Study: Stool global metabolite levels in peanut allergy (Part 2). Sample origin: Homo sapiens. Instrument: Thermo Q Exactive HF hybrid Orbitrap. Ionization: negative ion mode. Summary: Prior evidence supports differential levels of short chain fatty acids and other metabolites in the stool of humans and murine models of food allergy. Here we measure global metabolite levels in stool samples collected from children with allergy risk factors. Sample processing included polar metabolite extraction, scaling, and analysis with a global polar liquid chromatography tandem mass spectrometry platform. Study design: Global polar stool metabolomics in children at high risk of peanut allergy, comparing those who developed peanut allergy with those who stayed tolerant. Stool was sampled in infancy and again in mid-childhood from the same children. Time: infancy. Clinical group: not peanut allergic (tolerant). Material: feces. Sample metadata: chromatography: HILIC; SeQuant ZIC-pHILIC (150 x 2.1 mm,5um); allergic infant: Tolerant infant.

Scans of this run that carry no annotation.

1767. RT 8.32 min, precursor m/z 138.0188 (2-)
93.045;36,
94.029;1000,
94.048;180,
133.239;21,
138.019;133,
155.406;23

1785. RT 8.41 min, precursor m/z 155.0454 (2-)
72.992;113,
81.045;95,
93.045;208,
109.040;711,
137.035;273,
155.046;1000

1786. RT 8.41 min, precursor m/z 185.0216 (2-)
58.028;33,
78.958;1000,
110.984;955,
152.995;101,
185.022;864

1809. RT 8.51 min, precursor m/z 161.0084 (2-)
59.013;29,
68.997;48,
71.013;561,
73.028;31,
75.008;43,
99.008;1000,
131.034;33,
161.009;57

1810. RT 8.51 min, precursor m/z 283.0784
61.987;1000

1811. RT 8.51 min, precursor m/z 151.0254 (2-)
65.997;7,
83.024;9,
107.049;11,
108.019;231,
109.003;9,
126.030;17,
151.026;1000

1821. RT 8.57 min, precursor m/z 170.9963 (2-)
59.013;35,
79.956;22,
96.959;538,
100.039;134,
127.051;33,
127.076;155,
128.034;16,
170.996;1000

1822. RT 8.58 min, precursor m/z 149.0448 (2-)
54.134;24,
54.455;18,
54.706;17,
58.944;20,
59.013;34,
64.423;19,
71.013;182,
73.028;180,
78.552;17,
82.727;20,
82.841;23,
87.008;66,
89.023;712,
90.812;21,
96.239;22,
103.039;75,
107.893;30,
109.770;18,
121.799;27,
131.034;161,
133.147;25,
149.045;1000,
169.957;21

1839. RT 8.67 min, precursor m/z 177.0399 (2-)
59.013;101,
69.033;34,
71.013;110,
72.992;82,
73.028;106,
85.028;224,
87.008;1000,
97.028;45,
115.039;104,
177.040;167

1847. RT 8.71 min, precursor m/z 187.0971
97.065;32,
125.096;766,
187.097;1000

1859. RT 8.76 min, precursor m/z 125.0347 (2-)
58.940;44,
64.612;37,
70.423;36,
70.699;47,
73.373;45,
76.588;50,
76.626;38,
76.677;53,
76.683;66,
76.695;53,
76.700;38,
77.945;69,
80.125;45,
80.131;53,
81.045;1000,
83.708;47,
83.782;45,
83.816;57,
87.700;48,
87.756;42,
91.869;53,
96.232;47,
96.405;39,
107.885;60,
121.791;46,
138.567;43

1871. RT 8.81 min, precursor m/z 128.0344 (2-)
52.133;20,
53.893;21,
58.945;26,
60.731;22,
70.709;25,
79.493;36,
79.498;25,
79.626;27,
79.959;23,
83.133;31,
83.151;24,
83.202;31,
84.761;23,
96.243;32,
107.896;42,
121.801;28,
128.035;1000,
133.418;38,
138.590;26,
146.065;24

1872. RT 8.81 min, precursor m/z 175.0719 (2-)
86.060;97,
132.066;1000,
175.073;49

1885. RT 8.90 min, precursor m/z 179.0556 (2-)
59.013;36,
69.033;28,
72.992;39,
73.028;43,
75.008;450,
77.954;9,
87.008;13,
89.023;28,
133.050;13,
135.044;40,
161.045;163,
164.551;29,
179.056;1000

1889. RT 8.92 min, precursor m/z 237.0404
71.013;120,
115.003;122,
121.029;1000

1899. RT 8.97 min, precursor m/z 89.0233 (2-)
51.343;15,
59.012;62,
62.760;13,
62.849;13,
64.422;19,
65.192;15,
71.012;29,
75.923;13,
82.973;15,
83.194;16,
83.215;18,
83.335;15,
86.370;17,
86.376;16,
86.985;17,
89.023;1000,
91.407;15,
96.233;17

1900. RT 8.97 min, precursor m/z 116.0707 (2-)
53.170;12,
58.940;12,
59.675;10,
63.054;13,
69.679;12,
70.702;15,
72.762;11,
75.835;12,
75.856;13,
76.021;14,
76.094;16,
79.265;14,
79.436;13,
79.475;17,
79.553;13,
79.604;14,
83.143;16,
86.830;13,
87.062;16,
100.576;13,
107.888;15,
116.071;1000

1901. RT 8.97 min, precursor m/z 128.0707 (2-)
73.285;11,
73.416;7,
73.493;7,
76.507;13,
76.538;10,
77.948;9,
79.941;8,
96.228;9,
96.463;8,
106.427;9,
110.623;8,
128.071;1000,
132.894;12

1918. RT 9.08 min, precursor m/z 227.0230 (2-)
71.012;27,
79.956;45,
80.964;767,
115.039;66,
127.039;77,
183.139;21,
209.013;48,
227.023;1000

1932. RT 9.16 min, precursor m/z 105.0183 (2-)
58.939;14,
59.013;105,
62.933;15,
63.849;13,
70.701;13,
72.992;396,
75.008;281,
101.057;16,
105.018;1000

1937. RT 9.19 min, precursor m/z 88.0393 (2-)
51.766;31,
58.942;38,
59.013;56,
64.421;36,
69.585;29,
70.701;29,
75.787;31,
75.903;29,
79.238;28,
79.282;32,
82.828;26,
82.909;40,
82.926;27,
86.370;33,
88.039;1000,
91.010;41,
95.490;33,
95.503;42,
96.231;39,
100.460;31,
107.890;38

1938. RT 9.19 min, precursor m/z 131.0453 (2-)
50.885;27,
69.729;36,
69.982;32,
72.962;29,
76.091;31,
77.945;30,
79.360;38,
82.958;50,
82.991;42,
83.175;29,
86.366;42,
86.862;41,
86.868;35,
88.039;1000,
95.614;32,
96.230;40,
97.733;30,
100.337;32,
107.885;36,
117.471;30,
133.109;51

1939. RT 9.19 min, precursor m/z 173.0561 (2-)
101.071;221,
109.040;23,
127.050;1000,
129.066;41,
145.061;77,
155.046;299,
158.021;46,
173.059;93

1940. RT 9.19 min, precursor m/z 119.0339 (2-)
54.129;51,
57.399;36,
58.937;46,
59.013;1000,
61.605;44,
63.174;41,
64.418;55,
70.136;47,
73.028;52,
73.354;35,
73.365;47,
75.879;36,
76.464;52,
76.659;48,
76.665;59,
76.691;74,
76.695;49,
80.049;46,
80.144;45,
83.784;57,
87.405;38,
87.575;46,
101.289;42,
119.034;208,
132.467;41,
132.888;59

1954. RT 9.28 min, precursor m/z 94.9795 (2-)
76.969;1000,
94.980;443

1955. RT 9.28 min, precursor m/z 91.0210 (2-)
59.013;31,
59.966;116,
74.990;1000,
75.961;48,
91.021;192,
93.000;743

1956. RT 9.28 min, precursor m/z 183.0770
68.049;39,
70.065;57,
96.044;45,
111.056;81,
123.055;20,
139.087;1000,
183.077;124

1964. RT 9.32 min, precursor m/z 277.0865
128.034;1000,
148.043;368,
167.082;59,
211.072;24,
215.087;61,
241.065;138,
259.077;263,
277.087;214

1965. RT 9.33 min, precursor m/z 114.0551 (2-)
70.280;13,
71.580;11,
76.522;14,
83.440;11,
83.886;11,
96.827;13,
107.886;19,
114.055;1000,
133.026;14,
133.405;13

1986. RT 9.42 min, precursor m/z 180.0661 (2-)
72.008;98,
80.037;11,
81.044;22,
93.034;99,
106.041;20,
119.049;195,
136.087;161,
155.237;11,
163.040;457,
180.066;1000

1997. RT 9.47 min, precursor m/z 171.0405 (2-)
59.013;86,
72.992;82,
79.956;36,
82.029;27,
96.959;1000,
97.040;27,
99.055;70,
109.040;72,
127.051;84,
143.046;72,
153.030;159,
171.040;211

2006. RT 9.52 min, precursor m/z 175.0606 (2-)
74.023;31,
85.065;257,
96.233;14,
101.070;34,
113.059;226,
113.070;60,
115.039;595,
131.045;41,
131.071;53,
145.061;273,
157.050;97,
175.060;1000

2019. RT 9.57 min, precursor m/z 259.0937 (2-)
88.039;729,
100.076;50,
126.018;43,
127.086;67,
128.034;46,
130.087;115,
144.066;100,
153.065;47,
157.061;43,
171.077;541,
171.112;56,
197.057;337,
215.069;105,
215.104;1000,
215.139;32,
241.118;66,
259.093;205

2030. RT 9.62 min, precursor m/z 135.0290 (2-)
59.013;81,
71.013;41,
72.992;115,
75.008;1000,
87.007;29,
89.023;28,
117.018;107,
135.029;816

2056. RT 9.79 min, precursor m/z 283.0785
61.987;1000

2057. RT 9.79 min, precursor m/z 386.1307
59.012;34,
75.008;132,
165.040;1000

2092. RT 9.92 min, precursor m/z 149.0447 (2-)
54.133;53,
59.013;1000,
64.423;44,
70.499;49,
70.706;44,
71.013;54,
73.028;57,
76.823;49,
76.916;45,
80.209;41,
80.274;45,
83.013;88,
84.021;55,
86.369;42,
86.375;45,
88.003;44,
89.023;52,
96.235;46,
96.593;41,
96.708;49,
101.023;401,
101.066;43,
107.893;38,
118.580;42,
131.034;60,
132.692;42,
133.234;50,
139.049;41,
145.230;42,
149.045;537,
154.383;46,
155.402;52

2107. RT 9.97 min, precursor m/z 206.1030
60.992;1000,
85.029;105,
114.055;53,
144.102;86

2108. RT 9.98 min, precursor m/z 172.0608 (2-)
58.936;11,
77.844;10,
77.942;11,
83.335;10,
83.364;11,
87.256;10,
96.224;13,
121.783;12,
126.055;69,
128.071;505,
133.339;12,
172.061;1000,
183.755;13

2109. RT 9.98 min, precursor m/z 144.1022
65.043;14,
80.052;17,
83.957;20,
133.041;26,
144.102;1000
